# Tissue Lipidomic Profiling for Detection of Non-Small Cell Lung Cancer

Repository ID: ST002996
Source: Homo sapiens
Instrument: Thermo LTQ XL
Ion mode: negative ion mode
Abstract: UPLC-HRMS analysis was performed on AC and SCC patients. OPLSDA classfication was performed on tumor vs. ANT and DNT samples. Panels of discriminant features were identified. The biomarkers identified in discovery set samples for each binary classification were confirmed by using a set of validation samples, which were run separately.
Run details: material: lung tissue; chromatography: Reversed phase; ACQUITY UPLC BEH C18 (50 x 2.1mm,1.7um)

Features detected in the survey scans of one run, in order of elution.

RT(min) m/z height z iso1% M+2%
10.76 196.0508 7.0e4 - - -
10.76 573.4853 6.1e4 - - -
10.76 773.5916 5.8e4 - - -
10.78 698.5146 6.8e4 - - -
10.78 175.0250 6.6e4 - - -
10.78 867.6331 6.5e4 - - -
10.80 729.5622 2.4e5 - - -
10.80 707.5860 5.8e4 - - -
10.82 959.6442 8.7e4 - - -
10.82 206.0464 7.8e4 - - -
10.82 170.0461 7.0e4 - - -
10.82 201.0410 6.4e4 - - -
10.84 117.0189 7.8e4 - - -
10.84 191.0454 6.5e4 - - -
10.84 198.0665 6.4e4 - - -
10.86 225.0412 7.7e4 - - -
10.88 599.5290 1.1e5 - - -
10.90 223.0620 1.1e5 - - -
10.90 890.5917 1.1e5 - - -
10.91 166.0400 7.6e4 - - -
10.91 147.0298 7.6e4 - - -
10.91 175.0614 6.8e4 - - -
10.93 677.5460 3.6e5 - - -
10.93 289.0555 8.0e4 - - -
10.95 626.5499 2.2e5 - - -
10.95 197.0659 9.4e4 - - -
10.95 266.0881 5.7e4 - - -
10.97 1043.6493 6.3e4 - - -
10.99 1094.6736 9.5e4 1 55 -
10.99 255.2328 6.5e4 - - -
11.03 891.5982 1.2e5 - - -
11.03 891.6820 9.1e4 - - -
11.03 111.0186 7.8e4 - - -
11.03 117.0193 7.2e4 - - -
11.03 1118.6770 6.6e4 - - -
11.05 718.5400 6.3e5 1 44 -
11.05 688.5292 8.4e4 - - -
11.07 136.8618 7.1e4 - - -
11.09 182.0462 9.1e4 - - -
11.11 882.6804 7.7e4 - - -
11.11 234.0416 5.7e4 - - -
11.13 173.0810 8.5e4 - - -
11.15 680.5442 2.3e5 1 45 -
11.15 602.5302 1.1e5 - - -
11.17 820.5847 2.3e5 1 51 -
11.17 720.5458 7.7e4 - - -
11.17 896.6256 6.1e4 - - -
11.19 281.2486 6.0e4 - - -
11.21 800.6262 2.0e5 1 51 -
11.23 780.5711 9.0e4 - - -
11.23 744.6135 7.4e4 - - -
11.25 926.6351 6.1e5 1 56 20
11.26 161.0094 9.3e4 - - -
11.26 208.0257 6.7e4 - - -
11.28 1086.6723 5.4e5 1 63 23
11.28 228.7982 5.7e4 - - -
11.30 868.6459 2.6e5 - - -
11.30 629.5486 1.9e5 1 45 -
11.30 853.6626 6.2e4 - - -
11.32 360.7149 6.7e4 - - -
11.36 869.6467 1.8e5 1 32 -
11.38 769.9525 1.2e5 1 42 -
11.38 841.5781 6.0e4 - - -
11.40 215.8371 8.3e4 - - -
11.40 255.8437 6.5e4 - - -
11.42 132.0191 3.9e5 - - -
11.42 380.0882 1.1e5 - - -
11.42 852.6574 1.0e5 - - -
11.42 191.1069 8.0e4 - - -
11.42 209.0661 7.8e4 - - -
11.42 163.0027 6.7e4 - - -
11.42 194.0352 6.2e4 - - -
11.42 217.0155 5.8e4 - - -
11.44 805.6436 5.8e5 1 46 -
11.46 381.0846 3.5e5 1 18 -
11.46 351.0741 7.1e4 - - -
11.46 829.5979 5.8e4 - - -
11.48 771.5747 3.3e5 - - -
11.48 185.0815 6.5e4 - - -
11.50 791.5997 1.8e5 1 43 -
11.50 117.0194 7.8e4 - - -
11.52 279.0528 1.6e5 - - -
11.54 207.0674 1.4e5 - - -
11.54 162.0662 8.6e4 - - -
11.54 308.9842 8.0e4 - - -
11.54 362.7146 6.2e4 - - -
11.54 206.0463 5.7e4 - - -
11.56 858.6794 4.0e5 - - -
11.56 770.4551 1.2e5 - - -
11.56 326.0811 5.9e4 - - -
11.58 845.6670 1.3e5 - - -
11.58 664.5896 1.1e5 1 35 -
11.60 187.9411 1.8e5 - - -
11.60 117.0182 7.3e4 - - -
11.62 820.6114 7.5e4 - - -
11.62 113.0230 7.0e4 - - -
11.63 859.6831 1.3e5 - - -
11.65 219.0455 3.8e5 - - -
11.67 624.5580 2.5e5 1 43 -
11.67 816.6104 1.8e5 - - -
11.67 117.0194 8.0e4 - - -
11.67 797.5889 7.5e4 - - -
11.67 724.5729 5.9e4 - - -
11.69 803.5804 2.4e5 - - -
11.69 692.5455 1.2e5 - - -
11.69 714.6043 1.1e5 - - -
11.69 614.5289 7.3e4 - - -
11.69 473.2828 7.0e4 - - -
11.69 651.5016 6.2e4 - - -
11.69 125.0231 6.2e4 - - -
11.69 170.0462 6.1e4 - - -
11.71 959.5266 7.6e4 - - -
11.71 642.5510 6.2e4 - - -
11.73 866.5920 2.4e5 - - -
11.73 188.0093 7.0e4 - - -
11.75 532.9257 7.3e4 - - -
11.77 960.0284 7.2e4 - - -
11.79 868.6079 5.8e5 1 59 17
11.79 641.5479 1.6e5 - - -
11.79 867.5962 1.3e5 - - -
11.79 870.6824 8.3e4 - - -
11.79 193.0511 8.0e4 - - -
11.81 960.6556 3.6e5 - - -
11.81 244.0673 2.8e5 - - -
11.81 849.6709 2.0e5 - - -
11.81 676.5896 1.6e5 1 48 -
11.81 846.5658 1.0e5 - - -
11.81 673.5748 8.7e4 - - -
11.81 218.0513 8.3e4 - - -
11.81 698.5865 7.2e4 - - -
11.83 693.5795 1.2e5 - - -
11.83 656.5846 7.3e4 - - -
11.85 725.6049 2.2e5 1 51 -
11.85 785.9652 9.3e4 2 85 -
11.85 699.5898 8.1e4 - - -
11.87 961.6592 1.9e5 1 37 -
11.87 724.5516 9.7e4 1 48 -
11.87 846.6260 9.2e4 1 77 -
11.87 740.5614 5.9e4 - - -
11.89 708.6162 2.2e5 1 40 -
11.89 776.6024 2.0e5 1 49 -
11.89 850.6742 1.2e5 - - -
11.89 650.5742 9.4e4 1 47 -
11.89 667.5642 5.9e4 - - -
11.89 835.5345 5.7e4 - - -
11.91 869.6807 1.3e5 - - -
11.91 847.5676 5.6e4 - - -
11.93 171.0302 1.5e5 - - -
11.93 151.0390 5.6e4 - - -
11.99 894.6615 1.1e5 1 54 -
11.99 180.9723 6.7e4 - - -
12.01 144.0654 6.3e4 - - -
12.03 139.0137 5.9e4 - - -
12.07 163.9072 1.4e5 - - -
12.07 175.0250 5.6e4 - - -
12.10 873.6713 3.7e5 - - -
12.10 269.2122 6.7e4 - - -
12.10 775.9526 6.7e4 - - -
12.10 888.6799 6.3e4 - - -
12.13 224.8030 4.6e5 - - -
12.13 226.8008 3.7e5 - - -
12.13 134.8637 1.9e5 - - -
12.13 850.6269 1.0e5 - - -
12.13 212.0459 6.5e4 - - -
12.13 134.0460 5.9e4 - - -
12.14 132.8666 2.7e5 - - -
12.14 184.0619 7.2e4 - - -
12.14 110.0234 5.9e4 - - -
12.16 818.6298 4.6e5 - - -
12.16 874.6749 2.4e5 - - -
12.16 690.6046 9.3e4 1 55 -
12.16 125.8990 6.9e4 - - -
12.16 148.0141 6.7e4 - - -
12.16 143.0702 5.6e4 - - -
12.18 1120.6931 4.3e5 1 63 -
12.18 851.6229 4.1e5 1 45 17
12.18 868.6463 2.6e5 1 53 -
12.18 184.0508 1.3e5 - - -
12.18 657.5125 9.3e4 - - -
12.18 684.5318 6.4e4 - - -
12.18 326.0810 6.0e4 - - -
12.20 733.5441 3.3e5 1 41 -
12.20 280.0924 1.2e5 - - -
12.20 160.0142 1.1e5 - - -
12.20 189.0409 6.9e4 - - -
12.22 819.6319 2.6e5 1 30 -
12.22 147.0188 1.6e5 - - -
12.22 134.8934 1.2e5 - - -
12.22 108.0189 1.2e5 - - -
12.22 136.8620 9.2e4 - - -
12.22 260.0580 8.6e4 - - -
12.22 219.0411 8.5e4 - - -
12.22 1042.6468 8.5e4 - - -
12.22 764.5595 6.7e4 - - -
12.22 342.1293 6.7e4 - - -
12.22 821.6127 5.8e4 - - -
12.24 177.0296 8.9e4 - - -
12.24 732.5479 8.0e4 - - -
12.24 136.9980 7.3e4 - - -
12.24 706.6019 6.4e4 - - -
12.24 707.5993 6.1e4 - - -
12.26 323.0791 1.1e5 - - -
12.26 367.2643 1.1e5 - - -
12.26 198.0665 6.9e4 - - -
12.28 1122.7038 1.9e5 1 42 -
12.28 208.0622 6.0e4 - - -
12.28 1068.6630 5.6e4 - - -
12.30 781.5952 5.3e5 1 29 -
12.30 122.0346 1.7e5 - - -
12.30 249.0784 1.6e5 - - -
12.30 325.0948 6.4e4 - - -
12.32 341.1252 4.9e5 - - -
12.32 278.0929 3.0e5 - - -
12.32 683.5285 1.8e5 - - -
12.32 373.1413 1.2e5 - - -
12.32 189.0073 9.3e4 - - -
12.32 228.7983 7.4e4 - - -
12.32 164.0343 6.1e4 - - -
12.34 379.0825 4.7e5 - - -
12.34 290.0689 3.1e5 - - -
12.34 134.0347 2.8e5 - - -
12.34 109.0393 2.7e5 - - -
12.34 340.1298 1.4e5 - - -
12.34 301.0848 1.2e5 - - -
12.34 162.0298 1.0e5 - - -
12.34 236.1050 8.1e4 - - -
12.34 848.6593 7.2e4 - - -
12.34 158.0713 7.2e4 - - -
12.34 210.0302 7.0e4 - - -
12.34 275.0690 5.7e4 - - -
12.36 469.0213 2.7e5 - - -
12.36 160.0505 1.8e5 - - -
12.36 920.6766 1.5e5 1 57 -
12.36 531.1739 1.5e5 - - -
12.36 161.0346 1.4e5 - - -
12.36 123.9007 1.4e5 - - -
12.36 120.0190 1.0e5 - - -
12.36 147.0302 9.7e4 - - -
12.36 149.0345 9.0e4 - - -
12.36 168.0557 8.1e4 - - -
12.36 123.0187 7.2e4 - - -
12.36 389.1196 6.2e4 - - -
12.38 163.0251 2.9e5 - - -
12.38 156.0556 1.7e5 - - -
12.38 171.0666 1.3e5 - - -
12.38 147.0552 9.2e4 - - -
12.38 726.6274 8.3e4 - - -
12.38 198.0302 6.7e4 - - -
12.38 136.0391 6.0e4 - - -
12.38 207.0407 5.6e4 - - -
12.40 146.0348 3.8e5 - - -
12.40 142.0399 2.9e5 - - -
12.40 133.0395 2.1e5 - - -
12.40 174.0663 1.0e5 - - -
12.40 299.9191 9.7e4 - - -
12.40 165.9050 8.3e4 - - -
12.40 294.1792 8.1e4 - - -
12.40 278.0393 6.5e4 - - -
12.40 110.0234 5.6e4 - - -
12.42 144.0555 2.4e5 - - -
12.42 169.0510 1.8e5 - - -
12.42 159.0302 1.3e5 - - -
12.42 1045.6662 7.9e4 - - -
12.42 369.1211 6.3e4 - - -
12.42 141.0446 6.2e4 - - -
12.44 372.1400 4.0e5 - - -
12.44 154.0399 9.7e4 - - -
12.44 163.0503 9.5e4 - - -
12.44 426.1257 9.0e4 - - -
12.44 470.1265 7.5e4 - - -
12.44 164.0455 7.4e4 - - -
12.44 180.8586 5.8e4 - - -
12.46 107.0237 3.5e5 - - -
12.46 743.6162 1.4e5 1 56 -
12.48 130.0398 3.0e5 - - -
12.48 183.0667 1.1e5 - - -
12.48 318.7373 8.6e4 - - -
12.48 163.0139 8.4e4 - - -
12.48 170.0461 7.2e4 - - -
12.50 316.7392 2.3e5 - - -
12.50 871.6622 7.0e4 - - -
12.50 249.9779 6.0e4 - - -
12.54 225.0124 2.4e5 - - -
12.54 157.0509 2.4e5 - - -
12.54 148.0505 2.1e5 - - -
12.54 145.0510 1.6e5 - - -
12.54 106.0397 1.6e5 - - -
12.54 1044.6618 1.5e5 - - -
12.54 188.0457 1.0e5 - - -
12.54 200.0459 7.6e4 - - -
12.54 104.0240 7.5e4 - - -
12.54 717.6007 6.8e4 - - -
12.54 215.0567 5.9e4 - - -
12.56 187.0967 1.4e5 - - -
12.56 117.0193 7.0e4 - - -
12.56 795.6189 6.4e4 - - -
12.58 113.9875 1.6e5 - - -
12.58 135.0188 1.6e5 - - -
12.58 171.1017 6.1e4 - - -
12.60 703.5485 4.5e5 - - -
12.60 121.0394 3.8e5 - - -
12.60 239.0282 1.3e5 - - -
12.62 159.0665 1.2e5 - - -
12.62 135.0551 8.1e4 - - -
12.62 159.0553 7.0e4 - - -
12.64 1071.6808 4.8e5 - - -
12.64 211.0618 7.9e4 - - -
12.68 1179.7834 3.6e5 - - -
12.68 1181.7886 5.7e4 - - -
12.70 118.0397 1.4e5 - - -
12.70 120.0554 1.3e5 - - -
12.70 622.5787 8.4e4 - - -
12.70 117.0193 7.1e4 - - -
12.70 255.8437 6.9e4 - - -
12.70 175.0614 6.5e4 - - -
12.70 191.0353 5.7e4 - - -
12.72 131.0353 2.0e5 - - -
12.72 181.0511 1.6e5 - - -
12.72 170.0714 7.5e4 - - -
12.72 173.0347 6.8e4 - - -
12.73 1178.7800 5.1e5 - - -
12.73 796.5483 1.7e5 - - -
12.73 143.0353 1.6e5 - - -
12.73 1180.7859 1.6e5 - - -
12.73 195.0668 9.8e4 - - -
12.73 889.6734 9.6e4 - - -
12.75 1072.6841 1.8e5 1 36 -
12.75 132.0555 1.6e5 - - -
12.75 186.0664 9.3e4 - - -
12.75 196.0621 8.9e4 - - -
12.75 150.0297 7.3e4 - - -
12.75 863.6587 6.1e4 1 57 -
12.77 136.0504 1.5e5 - - -
12.77 1096.6923 6.0e4 - - -
12.79 122.0346 1.6e5 - - -
12.79 844.6454 1.4e5 1 46 -
12.79 459.0597 1.2e5 - - -
12.79 758.5693 1.2e5 1 52 -
12.79 187.0617 1.1e5 - - -
12.79 289.0727 9.3e4 - - -
12.79 797.5516 8.4e4 - - -
12.79 196.9097 7.6e4 - - -
12.79 159.0189 7.5e4 - - -
12.79 203.0565 5.7e4 - - -
12.83 172.0506 1.8e5 - - -
12.83 248.9602 1.3e5 - - -
12.83 242.1759 1.2e5 - - -
12.83 145.0396 1.2e5 - - -
12.83 709.5437 9.9e4 1 52 -
12.83 157.0396 8.2e4 - - -
12.85 237.0414 5.7e4 - - -
12.87 173.0459 1.4e5 - - -
12.87 220.0622 6.0e4 - - -
12.87 201.0772 5.8e4 - - -
12.88 185.0460 1.9e5 - - -
12.88 176.0456 9.4e4 - - -
12.88 289.0555 8.4e4 - - -
12.90 174.9551 4.3e5 - - -
12.90 897.6799 6.9e4 - - -
12.92 266.0880 1.1e5 - - -
12.92 199.0618 8.7e4 - - -
12.92 227.0569 6.6e4 - - -
12.94 1153.7679 3.1e5 - - -
12.94 236.0573 6.5e4 - - -
12.96 224.0572 6.0e4 - - -
12.96 193.0346 5.7e4 - - -
12.98 961.6597 1.4e5 - - -
12.98 678.5296 7.6e4 - - -
12.98 152.0342 6.9e4 - - -
12.98 234.0664 6.7e4 - - -
13.00 768.5965 8.1e4 - - -
13.00 914.6562 7.6e4 - - -
13.00 206.0464 6.3e4 - - -
13.03 213.0411 7.7e4 - - -
13.03 823.6072 6.7e4 - - -
13.05 650.4984 1.0e5 1 45 -
13.07 117.0193 7.8e4 - - -
13.09 875.6680 1.4e5 - - -
13.09 884.6245 7.7e4 - - -
13.11 141.0195 4.1e5 - - -
13.11 133.0129 2.5e5 - - -
13.11 933.6285 6.4e4 - - -
13.13 207.0504 7.5e4 - - -
13.15 960.6549 2.5e5 - - -
13.15 235.0626 2.5e5 - - -
13.15 195.0501 9.0e4 - - -
13.17 219.0411 1.1e5 - - -
13.19 936.6562 1.4e5 - - -
13.21 778.4657 2.6e5 2 51 -
13.21 720.4808 1.7e5 - - -
13.21 797.9658 1.2e5 - - -
13.21 962.6670 1.2e5 - - -
13.24 714.5449 1.4e5 - - -
13.24 926.6320 1.1e5 - - -
13.24 208.1673 8.1e4 - - -
13.24 987.6344 5.7e4 - - -
13.26 656.5658 6.2e5 - - -
13.26 1170.2919 4.5e5 2 125 -
13.26 677.5846 1.5e5 - - -
13.26 641.5832 1.5e5 - - -
